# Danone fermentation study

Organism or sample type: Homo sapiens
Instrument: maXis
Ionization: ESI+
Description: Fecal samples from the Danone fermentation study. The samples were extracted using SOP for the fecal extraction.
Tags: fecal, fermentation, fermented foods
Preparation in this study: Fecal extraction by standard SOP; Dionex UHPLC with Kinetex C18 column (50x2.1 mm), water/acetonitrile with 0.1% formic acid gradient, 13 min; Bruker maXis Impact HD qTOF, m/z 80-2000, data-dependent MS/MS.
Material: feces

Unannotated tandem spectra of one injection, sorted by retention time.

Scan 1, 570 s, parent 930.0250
**+++ (over 50%)** 930.0258
**++ (10 to 50%)** 389.3997 447.4599 505.5264 563.5916 621.6569 679.7180 737.7788 853.9122 928.5211

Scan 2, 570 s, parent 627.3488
**+++ (over 50%)** 81.0614 117.1352 175.1994 247.9254 267.2786 273.2918 305.9877 389.3967 409.4241 621.6512

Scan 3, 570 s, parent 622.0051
**+++ (over 50%)** 81.0624 117.1364 244.2594 247.9252 267.2785 389.3994 438.4542 563.5941 619.6033 619.6726

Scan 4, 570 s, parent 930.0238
**+++ (over 50%)** 930.0239
**++ (10 to 50%)** 447.4676 505.5302 563.5923 621.6562 679.7216 737.7806 795.8475 927.5473 928.5119

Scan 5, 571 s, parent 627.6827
**+++ (over 50%)** 117.1348 186.1942 247.9242 389.3985 467.4877 505.5297 621.6539 625.7396
**++ (10 to 50%)** 438.4566 447.4642

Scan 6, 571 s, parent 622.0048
**+++ (over 50%)** 117.1349 186.1933 244.2592 248.2582 273.2879 409.4234 438.4578 447.4645 505.5220 619.6030

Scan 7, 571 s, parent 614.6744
**+++ (over 50%)** 108.1261 117.1351 175.2019 215.2297 233.2637 611.6155
**++ (10 to 50%)** 81.0606 87.0766 244.2599 447.4604

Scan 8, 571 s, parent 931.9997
**+++ (over 50%)** 932.0008
**++ (10 to 50%)** 929.5209 930.0236
**+ (up to 10%)** 117.1346 447.4647 563.5950 621.6539 679.7183 737.7803 928.5162

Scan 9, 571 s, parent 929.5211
**+++ (over 50%)** 929.5193
**++ (10 to 50%)** 117.1345 447.4641 505.5292 563.5877 621.6536 679.7233 737.7816 795.8495 853.9154

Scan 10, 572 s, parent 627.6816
**+++ (over 50%)** 117.1343 157.1808 186.1955 247.9245 305.9851 389.3970 447.4657 563.5924 621.6481 625.7336

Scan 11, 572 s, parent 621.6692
**+++ (over 50%)** 117.1359 175.1984 186.1934 247.9213 267.2781 389.3953 409.4228 447.4607 619.6031 619.6555

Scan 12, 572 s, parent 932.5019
**+++ (over 50%)** 932.5031
**++ (10 to 50%)** 929.5209 930.0245
**+ (up to 10%)** 447.4624 505.5270 563.5912 621.6589 679.7193 737.7840 930.5226

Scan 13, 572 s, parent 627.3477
**+++ (over 50%)** 215.2253 244.2587 247.9230 267.2791 438.4578 447.4615 563.5911 621.6542
**++ (10 to 50%)** 117.1346 505.5286

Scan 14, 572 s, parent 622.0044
**+++ (over 50%)** 81.0623 117.1363 175.2009 186.1928 247.9255 351.3603 409.4202 447.4663 505.5265 619.6050

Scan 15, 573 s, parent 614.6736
**+++ (over 50%)** 108.1262 117.1350 175.2000 233.2631
**++ (10 to 50%)** 81.0615 99.1176 137.1589 166.1903 195.2234 215.2326

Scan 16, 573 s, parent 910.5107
**+++ (over 50%)** 117.1362 175.1997 233.2621
**++ (10 to 50%)** 108.1251 115.1188 157.1808 204.2293 262.2958 291.3275 349.3906

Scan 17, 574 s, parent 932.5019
**+++ (over 50%)** 932.5022
**++ (10 to 50%)** 929.5214 930.0224
**+ (up to 10%)** 505.5283 563.5930 621.6530 679.7177 737.7815 795.8522 930.5257

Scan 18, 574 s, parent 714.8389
**+++ (over 50%)** 414.4585
**++ (10 to 50%)** 339.3988 415.4617
**+ (up to 10%)** 158.1399 201.2419 211.2283 215.2595 229.2454 321.3808 416.4659

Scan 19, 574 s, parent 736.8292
**+++ (over 50%)** 736.8303
**+ (up to 10%)** 365.2703 414.4563 454.4652 455.4662 661.7672 662.7722 734.2730 734.7657 735.2830

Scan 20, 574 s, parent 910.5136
**+++ (over 50%)** 115.1193 117.1355 175.1983 233.2625
**++ (10 to 50%)** 87.0766 99.1186 101.1351 108.1275 157.1822 291.3305

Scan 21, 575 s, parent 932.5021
**+++ (over 50%)** 932.5020
**++ (10 to 50%)** 929.5207 930.0243 930.5256
**+ (up to 10%)** 447.4659 563.5914 621.6547 679.7194 737.7812 795.8450

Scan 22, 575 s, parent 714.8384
**+++ (over 50%)** 414.4579
**++ (10 to 50%)** 339.3978 415.4628
**+ (up to 10%)** 158.1427 201.2404 215.2614 229.2439 252.2576 321.3795 714.8306

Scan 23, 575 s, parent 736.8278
**+++ (over 50%)** 736.8287
**+ (up to 10%)** 101.1078 117.1332 175.1963 336.8583 454.4604 689.6957 733.7682 733.7984 734.2701

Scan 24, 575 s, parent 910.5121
**+++ (over 50%)** 87.0782 101.1348 117.1346 175.1989 204.2317 233.2641 262.2953 291.3288
**++ (10 to 50%)** 115.1187 157.1834

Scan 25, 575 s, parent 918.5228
**+++ (over 50%)** 117.1355 175.1993 244.2594 273.2916 302.3228 447.4673 563.5891 621.6563 679.7188 737.7849

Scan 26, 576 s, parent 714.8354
**+++ (over 50%)** 414.4575
**++ (10 to 50%)** 339.3980 415.4631 714.8322
**+ (up to 10%)** 201.2395 340.4045 416.4730 432.4760 696.8159 711.7944

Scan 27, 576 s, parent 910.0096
**+++ (over 50%)** 117.1350 175.1990 233.2660 291.3273
**++ (10 to 50%)** 87.0768 101.1346 108.1266 115.1178 204.2310 262.2953

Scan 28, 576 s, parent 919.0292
**+++ (over 50%)** 117.1354 175.1999 244.2601 273.2906 447.4671 505.5280 563.5930 679.7197 737.7803 795.8491

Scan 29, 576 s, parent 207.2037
**+++ (over 50%)** 165.1757 207.2026
**++ (10 to 50%)** 124.1351 148.1440 166.1601
**+ (up to 10%)** 83.0927 123.1389 125.1216 125.1400 149.1488

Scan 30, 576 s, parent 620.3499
**+++ (over 50%)** 117.1356 247.9248 273.2893 389.3982 438.4597 447.4626 467.4894 505.5308
**++ (10 to 50%)** 267.2796 409.4213

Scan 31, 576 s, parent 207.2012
**+++ (over 50%)** 165.1761 207.2023
**++ (10 to 50%)** 148.1417 166.1609
**+ (up to 10%)** 83.0913 124.1333

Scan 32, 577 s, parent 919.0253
**+++ (over 50%)** 99.1182 117.1350 175.1998 273.2911 302.3232 447.4622 563.5930 621.6535 679.7214 737.7823

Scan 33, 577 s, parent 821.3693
**+++ (over 50%)** 821.3668
**++ (10 to 50%)** 99.1171 117.1327 157.1853 765.1508 797.8542 818.3852 818.8925 819.3910
**+ (up to 10%)** 115.1158

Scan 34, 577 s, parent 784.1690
**+++ (over 50%)** 784.1685
**++ (10 to 50%)** 467.4859 621.6580 780.8550 781.5062 781.8391 782.1827 782.5118
**+ (up to 10%)** 157.1831 505.5263

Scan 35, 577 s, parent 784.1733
**+++ (over 50%)** 784.1705
**++ (10 to 50%)** 781.4937 781.8440 782.1877 782.5164
**+ (up to 10%)** 87.0762 99.1173 115.1180 780.5321 781.9208

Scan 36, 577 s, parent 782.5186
**+++ (over 50%)** 87.0758 117.1356 782.5178
**++ (10 to 50%)** 175.1994 215.2190 325.3349 778.8419 779.8047 779.8291 780.8728

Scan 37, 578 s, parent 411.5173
**+++ (over 50%)** 121.1482 158.1362 161.1594 409.3346
**++ (10 to 50%)** 116.1071 143.1408 149.1888 161.1975 251.2632 271.3063

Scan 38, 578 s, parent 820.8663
**+++ (over 50%)** 820.8685
**++ (10 to 50%)** 157.1826 764.4760 764.8166 765.1539 797.8564 818.3900 818.8931
**+ (up to 10%)** 87.0760 175.1968

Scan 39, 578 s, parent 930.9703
**+++ (over 50%)** 930.9756
**++ (10 to 50%)** 87.0772 117.1348 563.5914 621.6542 679.7228 737.7822 853.9147 928.5007 928.9941

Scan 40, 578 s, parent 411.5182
**+++ (over 50%)** 135.1675 149.1577 157.1604 159.1825 161.1596 163.2103 173.1607 175.1832
**++ (10 to 50%)** 189.2313 191.9761

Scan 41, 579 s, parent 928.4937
**+++ (over 50%)** 87.0771 447.4648 563.5901 621.6531 679.7173 737.7836 795.8458 907.9604 908.4611 928.5031

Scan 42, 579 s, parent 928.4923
**+++ (over 50%)** 928.4932
**++ (10 to 50%)** 87.0769 505.5287 563.5933 621.6544 679.7210 737.7805 795.8504 907.9595 908.4572

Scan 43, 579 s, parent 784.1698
**+++ (over 50%)** 784.1714
**++ (10 to 50%)** 782.1754 782.5256
**+ (up to 10%)** 87.0772 117.1342 305.9911 313.3170 409.4233 679.7219 781.8427

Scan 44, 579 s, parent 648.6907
**+++ (over 50%)** 337.2322
**++ (10 to 50%)** 338.2359 648.6862
**+ (up to 10%)** 361.3776 563.5963 645.7404 646.6992 646.7261

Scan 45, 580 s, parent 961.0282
**+++ (over 50%)** 961.0309
**++ (10 to 50%)** 958.5462 959.0539
**+ (up to 10%)** 337.2340 563.5878 679.7125 792.8986 793.8989 957.5248 958.0339

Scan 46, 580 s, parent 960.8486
**+++ (over 50%)** 960.8478
**++ (10 to 50%)** 958.3748 958.8723
**+ (up to 10%)** 87.0604 117.1107 679.5978 792.7521 793.7498 957.3524 957.8654

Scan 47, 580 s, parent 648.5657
**+++ (over 50%)** 337.1677 648.5648
**++ (10 to 50%)** 338.1713
**+ (up to 10%)** 81.0476 99.0984 117.1002 267.2284 361.3022 563.4814 645.6146

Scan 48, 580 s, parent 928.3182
**+++ (over 50%)** 928.3213
**++ (10 to 50%)** 87.0615 447.3751 679.5905 737.6420 907.7828 908.2868 908.7890 925.8524 926.3438

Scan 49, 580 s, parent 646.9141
**+++ (over 50%)** 337.1680
**++ (10 to 50%)** 117.1129 361.3021 447.3757
**+ (up to 10%)** 186.1591 267.2259 273.2405 438.3720 467.3985 621.5391

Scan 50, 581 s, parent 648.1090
**+++ (over 50%)** 337.1048 648.1090
**++ (10 to 50%)** 338.1087
**+ (up to 10%)** 117.0901 186.1238 361.2376 621.4189 645.5076 646.4454 646.5005

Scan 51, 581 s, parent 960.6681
**+++ (over 50%)** 960.6661
**++ (10 to 50%)** 958.1922 958.6911
**+ (up to 10%)** 563.3755 619.4043 621.4155 679.4637 737.5025 911.6288 957.6778

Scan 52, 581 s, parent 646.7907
**+++ (over 50%)** 337.1043
**++ (10 to 50%)** 117.0910 244.1641 247.8314 361.2358 447.2905
**+ (up to 10%)** 81.0310 305.8687 325.2150 563.3735

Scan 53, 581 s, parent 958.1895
**+++ (over 50%)** 958.1823
**++ (10 to 50%)** 87.0439 233.1752 505.3408 563.3802 621.4155 679.4641 737.5127 738.5040 795.5436

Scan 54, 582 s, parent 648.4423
**+++ (over 50%)** 337.1033 648.4423
**+ (up to 10%)** 117.0913 175.1312 186.1244 267.1755 305.8708 338.1087 621.4178 646.4679

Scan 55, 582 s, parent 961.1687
**+++ (over 50%)** 961.1674
**++ (10 to 50%)** 958.1898 958.6892 959.6558
**+ (up to 10%)** 563.3742 621.4165 679.4566 737.5115 957.6769 959.1919

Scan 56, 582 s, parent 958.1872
**+++ (over 50%)** 958.1842
**++ (10 to 50%)** 117.0888 389.2472 447.2932 505.3353 621.4178 679.4601 737.5004 795.5293 911.6244

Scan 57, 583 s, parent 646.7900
**+++ (over 50%)** 337.1046
**++ (10 to 50%)** 99.0803 117.0905 175.1344 186.1247 247.8297 273.1873 305.8710 505.3340 621.4213

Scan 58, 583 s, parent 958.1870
**+++ (over 50%)** 958.1884
**++ (10 to 50%)** 389.2502 447.2897 505.3341 563.3773 621.4189 679.4615 737.4963 795.5377 853.5816

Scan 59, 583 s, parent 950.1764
**+++ (over 50%)** 946.1494 946.6461
**++ (10 to 50%)** 99.0798 117.0899 175.1320 273.1888 302.2076 621.4242 679.4619 945.6444

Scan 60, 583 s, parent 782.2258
**+++ (over 50%)** 87.0453 782.2253
**++ (10 to 50%)** 186.1229 409.2698 447.2978 563.3771 583.3979 621.4170 737.5047 780.5795

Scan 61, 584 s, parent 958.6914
**+++ (over 50%)** 958.6913
**++ (10 to 50%)** 447.2972 505.3341 563.3736 621.4210 679.4610 737.4982 795.5429 955.7135 957.1822

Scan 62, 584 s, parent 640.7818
**+++ (over 50%)** 117.0907 247.8302 273.1893 325.1997 438.2896 447.2917 496.3321 638.0937 638.4220
**++ (10 to 50%)** 389.2500

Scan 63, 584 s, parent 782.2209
**+++ (over 50%)** 117.0908 782.2250
**++ (10 to 50%)** 87.0432 233.1765 389.2498 438.2859 447.2904 505.3318 679.4590 737.4985

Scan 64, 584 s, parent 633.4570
**+++ (over 50%)** 108.0851 117.0927
**++ (10 to 50%)** 99.0789 115.0748 175.1312 186.1258 215.1508 447.2967 631.4163 631.4915

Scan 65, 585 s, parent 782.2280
**+++ (over 50%)** 782.2216
**++ (10 to 50%)** 87.0440 99.0814 117.0916 496.8375 554.3718 621.4222 679.4637 737.5009 780.5702

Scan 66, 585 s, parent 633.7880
**+++ (over 50%)** 81.0316 87.0439 108.0866 117.0906 137.1056 175.1324 215.1446 233.1767 631.4054
**++ (10 to 50%)** 631.4869

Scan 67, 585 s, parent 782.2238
**+++ (over 50%)** 782.2261
**++ (10 to 50%)** 87.0435 117.0913 175.1311 363.9178 496.3341 621.4142 679.4599 737.5060 780.5639

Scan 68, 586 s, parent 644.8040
**+++ (over 50%)** 117.0900 186.1242 247.8297 305.8714 389.2556 447.2944 467.3084 505.3347 563.3761 621.4194

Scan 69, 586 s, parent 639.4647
**+++ (over 50%)** 117.0912 247.8314 267.1795 337.1068 389.2547 409.2670 438.2893 447.2921 467.3101 505.3376

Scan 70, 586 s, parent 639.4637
**+++ (over 50%)** 81.0308 117.0902 247.8305 267.1757 380.2478 389.2481 409.2682 438.2906 447.2989 505.3307

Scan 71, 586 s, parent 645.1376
**+++ (over 50%)** 117.0913 380.2457 389.2519 447.2939 505.3334 563.3740 621.4197
**++ (10 to 50%)** 215.1456 409.2677 438.2884

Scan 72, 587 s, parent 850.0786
**+++ (over 50%)** 850.0794
**++ (10 to 50%)** 157.1242 678.5114 847.1042 847.5950 848.0886
**+ (up to 10%)** 677.5081 826.5710 827.0851 846.5914

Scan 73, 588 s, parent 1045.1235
**+++ (over 50%)** 960.6682 961.1695 961.6729
**++ (10 to 50%)** 962.1746 962.6673
**+ (up to 10%)** 959.6446 960.1495 961.4474 963.1821

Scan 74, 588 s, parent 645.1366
**+++ (over 50%)** 117.0917 175.1327 186.1249 247.8306 267.1780 389.2529 447.2949 505.3362 563.3795 621.4174

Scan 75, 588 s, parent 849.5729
**+++ (over 50%)** 849.5757
**++ (10 to 50%)** 847.0989 847.6041
**+ (up to 10%)** 87.0439 157.1218 235.1718 679.5250 826.5787 827.0765 846.6032

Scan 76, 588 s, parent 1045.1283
**+++ (over 50%)** 960.6694 961.1681 961.6674
**++ (10 to 50%)** 960.1497 962.1733
**+ (up to 10%)** 959.6520 962.6758 963.1771

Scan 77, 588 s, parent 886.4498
**+++ (over 50%)** 718.5389 719.5401
**++ (10 to 50%)** 720.5536
**+ (up to 10%)** 175.1344 438.2968 784.1992 882.6904 883.6407 884.7801 886.4477

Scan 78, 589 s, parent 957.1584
**+++ (over 50%)** 87.0437 117.0909 505.3342 563.3764 621.4191 679.4600 737.5034 795.5417 853.5833 957.1597

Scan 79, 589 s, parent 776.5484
**+++ (over 50%)** 81.0315 117.0910 175.1319 325.2171 409.2669 438.2849 447.2949 467.3063 496.3317 525.3516

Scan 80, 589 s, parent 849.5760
**+++ (over 50%)** 849.5729
**++ (10 to 50%)** 845.5764 847.0981 847.6024 847.6654
**+ (up to 10%)** 157.1194 215.1598 827.0731 846.1000 846.6671

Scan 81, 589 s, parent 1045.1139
**+++ (over 50%)** 960.6626 961.1641 961.6663
**++ (10 to 50%)** 959.6411 960.1427 962.1726
**+ (up to 10%)** 961.0238 962.6672 963.1702

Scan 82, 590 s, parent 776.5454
**+++ (over 50%)** 99.0799 101.0954 117.0904 175.1314 247.8297 409.2663 438.2906 447.2927 496.3308 554.3739

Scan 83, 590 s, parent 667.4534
**+++ (over 50%)** 667.4504
**++ (10 to 50%)** 325.1886 365.1340 385.2360 648.1089 648.7889 649.1141 650.6454 664.4745 665.5331

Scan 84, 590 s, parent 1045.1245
**+++ (over 50%)** 960.6628 961.1642 961.6662
**++ (10 to 50%)** 959.6447 960.1414 962.1738 962.6664
**+ (up to 10%)** 87.0443 963.1793

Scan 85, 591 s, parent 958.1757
**+++ (over 50%)** 958.1860
**++ (10 to 50%)** 87.0441 447.2950 621.4213 679.4598 737.4971 795.5425 955.7034 956.2104
**+ (up to 10%)** 505.3342

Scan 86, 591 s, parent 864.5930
**+++ (over 50%)** 864.5948
**++ (10 to 50%)** 255.2294 860.2540 860.5687 860.9133 861.2618 861.6504 861.9313 862.1297 862.6255

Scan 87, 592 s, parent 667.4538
**+++ (over 50%)** 667.4540
**++ (10 to 50%)** 87.0467 325.1964 365.1335
**+ (up to 10%)** 186.1258 267.1774 366.1376 648.4451 648.7886 664.4797

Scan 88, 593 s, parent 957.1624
**+++ (over 50%)** 87.0435 505.3369 621.4183 679.4608 737.5012 795.5423 853.5848 957.1652
**++ (10 to 50%)** 911.6233 937.1387

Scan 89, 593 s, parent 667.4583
**+++ (over 50%)** 667.4557
**++ (10 to 50%)** 365.1370 665.8087
**+ (up to 10%)** 117.0905 186.1246 233.1753 267.1748 273.1859 305.8706 325.2021

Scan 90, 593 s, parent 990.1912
**+++ (over 50%)** 990.1904
**++ (10 to 50%)** 987.2081 987.7030 988.6824
**+ (up to 10%)** 117.0906 505.3399 621.4130 960.6643 986.1952 986.7148

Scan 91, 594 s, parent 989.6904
**+++ (over 50%)** 989.6859
**++ (10 to 50%)** 987.2094 987.7088
**+ (up to 10%)** 87.0430 117.0909 175.1316 563.3724 795.5428 986.1928 986.6867

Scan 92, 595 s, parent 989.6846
**+++ (over 50%)** 989.6841
**++ (10 to 50%)** 987.2042 987.7086
**+ (up to 10%)** 117.0940 737.5027 795.5426 853.5805 912.6249 986.1967 986.6975

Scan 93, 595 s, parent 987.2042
**+++ (over 50%)** 987.2005
**++ (10 to 50%)** 101.0974 563.3752 621.4254 679.4566 737.5048 795.5402 853.5807 854.5848 984.7335

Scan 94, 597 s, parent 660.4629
**+++ (over 50%)** 117.0907 657.4413 657.7729 658.1111
**++ (10 to 50%)** 99.0796 157.1215 186.1244 247.8301 267.1785 305.8753

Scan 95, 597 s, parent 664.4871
**+++ (over 50%)** 99.0806 117.0912 175.1342 305.8724 389.2510 438.2906 447.2949 505.3376 563.3837 621.4197

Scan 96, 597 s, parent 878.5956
**+++ (over 50%)** 878.6016
**++ (10 to 50%)** 87.0430 855.5854 856.0750 874.5745 876.1205 876.5699 876.6367
**+ (up to 10%)** 365.1360 535.2591

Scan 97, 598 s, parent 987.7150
**+++ (over 50%)** 987.7134
**++ (10 to 50%)** 505.3363 563.3768 621.4193 679.4578 737.5072 853.5912 985.2362 986.2026
**+ (up to 10%)** 969.6720

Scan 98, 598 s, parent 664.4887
**+++ (over 50%)** 99.0801 117.0905 267.1776 389.2567 409.2685 438.2876 447.2953 505.3381 563.3779 621.4213

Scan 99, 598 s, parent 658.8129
**+++ (over 50%)** 117.0909 247.8302 380.2481 389.2490 409.2700 438.2893 447.2907 467.8138
**++ (10 to 50%)** 215.1496 351.2279

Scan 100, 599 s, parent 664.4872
**+++ (over 50%)** 81.0315 117.0913 247.8282 267.1796 389.2544 409.2660 438.2896 447.2924 505.3375 563.3813

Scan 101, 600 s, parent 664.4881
**+++ (over 50%)** 81.0308 186.1236 267.1782 305.8711 389.2523 409.2675 447.2919 505.3367 563.3733 621.4193

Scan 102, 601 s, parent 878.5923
**+++ (over 50%)** 878.6022
**++ (10 to 50%)** 875.1080 876.6188
**+ (up to 10%)** 99.0807 855.5887 856.5913 874.6186 875.5983 875.7072 876.1211

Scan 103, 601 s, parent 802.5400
**+++ (over 50%)** 802.5461
**++ (10 to 50%)** 87.0432 783.5434 783.8779 784.2093 795.5358 799.2454 799.5805 800.5532 800.9009

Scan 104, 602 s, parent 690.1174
**+++ (over 50%)** 667.4595 667.7888 668.1284
**++ (10 to 50%)** 686.4419 686.8029 687.1194 687.4737 687.5181
**+ (up to 10%)** 255.2309 668.4476

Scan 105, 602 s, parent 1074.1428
**+++ (over 50%)** 989.6896 990.1938
**++ (10 to 50%)** 988.6636 989.1665 990.6968 991.1935
**+ (up to 10%)** 991.7040 992.1985 1070.1423

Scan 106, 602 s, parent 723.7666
**+++ (over 50%)** 667.4578 667.7913
**++ (10 to 50%)** 337.1051 668.1276 668.4557 668.7908 685.4381 720.6135 721.5281
**+ (up to 10%)** 720.4705

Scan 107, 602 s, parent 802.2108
**+++ (over 50%)** 802.2125
**++ (10 to 50%)** 87.0436 203.1269 783.5484 783.8750 784.2121 795.5458 799.5889 800.0369 800.5531

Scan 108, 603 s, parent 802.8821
**+++ (over 50%)** 802.8763
**++ (10 to 50%)** 87.0446 639.4938 783.5518 783.8705 784.2162 799.5413 800.5574 800.8902 801.2181

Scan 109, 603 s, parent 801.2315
**+++ (over 50%)** 87.0442 783.5527 801.2283
**++ (10 to 50%)** 99.0791 117.0920 783.9010 795.5421 799.2312 799.5330 799.5994

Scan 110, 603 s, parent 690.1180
**+++ (over 50%)** 667.4522 667.7938 668.1299
**++ (10 to 50%)** 668.4594 668.7896 686.4612 686.7997 687.1439 687.4658 687.8157

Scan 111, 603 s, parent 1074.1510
**+++ (over 50%)** 989.6853 990.1909 990.6951
**++ (10 to 50%)** 988.6614 989.1704 991.1877 991.6993 992.2010
**+ (up to 10%)** 989.5690 990.6028

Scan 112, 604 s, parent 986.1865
**+++ (over 50%)** 679.4653 737.5021 795.5496 986.1901
**++ (10 to 50%)** 87.0429 447.2935 563.3730 621.4228 853.5849 911.6302

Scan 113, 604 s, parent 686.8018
**+++ (over 50%)** 667.4551 667.7906 668.1241 686.8060
**++ (10 to 50%)** 117.0923 233.1737 668.4653 684.4534 684.8122
**+ (up to 10%)** 285.8518

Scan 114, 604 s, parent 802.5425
**+++ (over 50%)** 802.5417
**++ (10 to 50%)** 783.5396 783.8767 784.1963 800.5586 800.8834
**+ (up to 10%)** 99.0819 467.3220 799.5228 799.5560

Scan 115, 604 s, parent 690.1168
**+++ (over 50%)** 667.4520 667.7905 668.1276 686.4684 686.8022 687.1434 687.4827
**++ (10 to 50%)** 668.4667 668.7992 687.8106

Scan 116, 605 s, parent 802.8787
**+++ (over 50%)** 802.8815
**++ (10 to 50%)** 87.0421 783.5429 799.2285 799.5782 800.5626 800.8856 801.2271
**+ (up to 10%)** 783.8795 784.2075

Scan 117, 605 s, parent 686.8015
**+++ (over 50%)** 686.7980
**++ (10 to 50%)** 117.0896 371.2338 643.4417 667.4484 667.7897 667.8469 668.1275 668.4562 684.4633

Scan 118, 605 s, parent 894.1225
**+++ (over 50%)** 894.1206
**++ (10 to 50%)** 157.1228 337.0977 841.5822 890.6360 890.6772 891.1404 891.6481 891.7059 892.1373
